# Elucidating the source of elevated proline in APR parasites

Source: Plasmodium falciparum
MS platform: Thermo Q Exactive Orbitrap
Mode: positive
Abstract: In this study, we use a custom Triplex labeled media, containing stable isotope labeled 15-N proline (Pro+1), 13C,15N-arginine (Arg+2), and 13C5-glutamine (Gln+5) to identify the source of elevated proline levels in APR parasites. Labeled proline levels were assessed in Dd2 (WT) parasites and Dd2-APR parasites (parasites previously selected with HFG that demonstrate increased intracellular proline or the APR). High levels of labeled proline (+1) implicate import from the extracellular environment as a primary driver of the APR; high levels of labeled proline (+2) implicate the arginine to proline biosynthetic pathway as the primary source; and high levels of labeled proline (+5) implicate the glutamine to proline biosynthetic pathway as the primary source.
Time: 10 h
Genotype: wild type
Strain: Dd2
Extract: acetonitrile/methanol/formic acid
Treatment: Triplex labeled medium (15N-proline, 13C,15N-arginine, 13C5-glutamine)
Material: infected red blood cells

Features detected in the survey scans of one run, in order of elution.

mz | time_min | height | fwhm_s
531.287 | 8.60 | 7.0e5 | 6
221.018 | 8.60 | 2.0e5 | 9
77.038 | 8.61 | 3.8e5 | 1
256.640 | 8.62 | 5.8e5 | 5
246.172 | 8.63 | 1.0e6 | 8
85.028 | 8.64 | 3.3e5 | 4
247.635 | 8.64 | 1.8e5 | 5
123.092 | 8.64 | 4.5e5 | 10
145.050 | 8.64 | 4.4e5 | 4
112.051 | 8.65 | 2.2e5 | 13
124.087 | 8.65 | 6.3e5 | 12
130.159 | 8.65 | 1.8e5 | 55
74.096 | 8.66 | 2.3e5 | 71
261.088 | 8.68 | 2.3e5 | 8
146.165 | 8.69 | 2.4e5 | 1
142.948 | 8.70 | 2.0e5 | 5
404.215 | 8.70 | 3.1e5 | 4
118.087 | 8.71 | 2.0e5 | 2
159.969 | 8.72 | 2.0e5 | 5
230.114 | 8.73 | 3.3e5 | 5
77.038 | 8.74 | 3.8e5 | 8
257.978 | 8.74 | 2.7e5 | 5
177.958 | 8.75 | 3.3e5 | 15
118.087 | 8.76 | 9.4e5 | 1
126.990 | 8.76 | 3.9e5 | 9
208.040 | 8.77 | 2.7e5 | 10
250.939 | 8.77 | 2.4e5 | 8
118.086 | 8.77 | 1.3e6 | 1
99.531 | 8.77 | 8.2e5 | 9
255.945 | 8.77 | 5.6e5 | 7
102.034 | 8.77 | 3.5e5 | 8
193.974 | 8.77 | 1.9e5 | 16
273.955 | 8.77 | 6.4e5 | 6
214.918 | 8.77 | 5.2e5 | 7
195.969 | 8.77 | 3.9e5 | 14
162.008 | 8.77 | 3.2e5 | 10
300.916 | 8.77 | 2.6e5 | 10
102.970 | 8.77 | 2.3e5 | 10
185.024 | 8.78 | 1.0e6 | 10
111.039 | 8.78 | 5.6e5 | 9
90.526 | 8.78 | 3.7e5 | 5
368.230 | 8.78 | 1.7e5 | 6
232.929 | 8.78 | 5.9e5 | 7
282.905 | 8.78 | 2.9e5 | 9
129.979 | 8.78 | 2.7e5 | 10
296.971 | 8.78 | 2.3e5 | 7
218.985 | 8.79 | 3.6e5 | 13
220.935 | 8.79 | 2.0e5 | 18
122.547 | 8.79 | 2.1e5 | 10
152.947 | 8.80 | 2.9e5 | 12
350.893 | 8.80 | 2.2e5 | 12
164.117 | 8.80 | 1.8e5 | 4
79.018 | 8.81 | 1.7e5 | 8
77.038 | 8.82 | 3.9e5 | 5
248.150 | 8.83 | 4.7e5 | 5
138.055 | 8.85 | 1.8e5 | 5
213.124 | 8.85 | 2.5e5 | 6
146.165 | 8.85 | 2.3e5 | 3
175.145 | 8.86 | 2.4e5 | 4
124.087 | 8.87 | 6.0e5 | 24
118.052 | 8.89 | 4.4e5 | 1
118.100 | 8.89 | 3.4e5 | 1
288.922 | 8.90 | 2.3e5 | 15
188.074 | 8.90 | 7.1e5 | 5
77.038 | 8.91 | 3.6e5 | 7
309.138 | 8.92 | 5.5e5 | 5
117.467 | 8.93 | 2.2e5 | 3
118.711 | 8.93 | 1.9e5 | 3
117.465 | 8.94 | 2.3e5 | 3
118.713 | 8.94 | 2.3e5 | 2
204.069 | 8.95 | 1.8e5 | 4
118.101 | 8.97 | 3.8e5 | 1
118.121 | 8.98 | 3.2e5 | 2
142.948 | 8.98 | 3.2e5 | 16
344.092 | 8.98 | 2.1e5 | 4
250.178 | 8.98 | 2.0e5 | 28
84.960 | 8.98 | 1.0e6 | 2
118.065 | 8.99 | 1.1e6 | 1
164.930 | 9.00 | 3.0e5 | 13
186.113 | 9.01 | 4.4e5 | 6
119.090 | 9.02 | 6.9e5 | 1
185.991 | 9.07 | 5.8e5 | 9
319.162 | 9.07 | 2.1e5 | 5
138.996 | 9.08 | 2.3e5 | 4
182.986 | 9.08 | 8.8e5 | 4
327.010 | 9.08 | 1.8e5 | 7
141.959 | 9.09 | 5.3e5 | 5
159.969 | 9.09 | 2.7e5 | 4
164.009 | 9.10 | 6.9e5 | 10
120.966 | 9.10 | 3.4e5 | 10
277.062 | 9.10 | 2.3e5 | 5
397.207 | 9.10 | 1.8e5 | 4
279.155 | 9.12 | 9.8e5 | 3
110.071 | 9.12 | 8.4e5 | 1
239.106 | 9.12 | 7.2e5 | 7
261.088 | 9.12 | 5.6e5 | 3
276.102 | 9.12 | 4.1e5 | 4
274.104 | 9.13 | 2.7e5 | 3
177.092 | 9.13 | 1.7e5 | 2
77.038 | 9.13 | 4.0e5 | 11
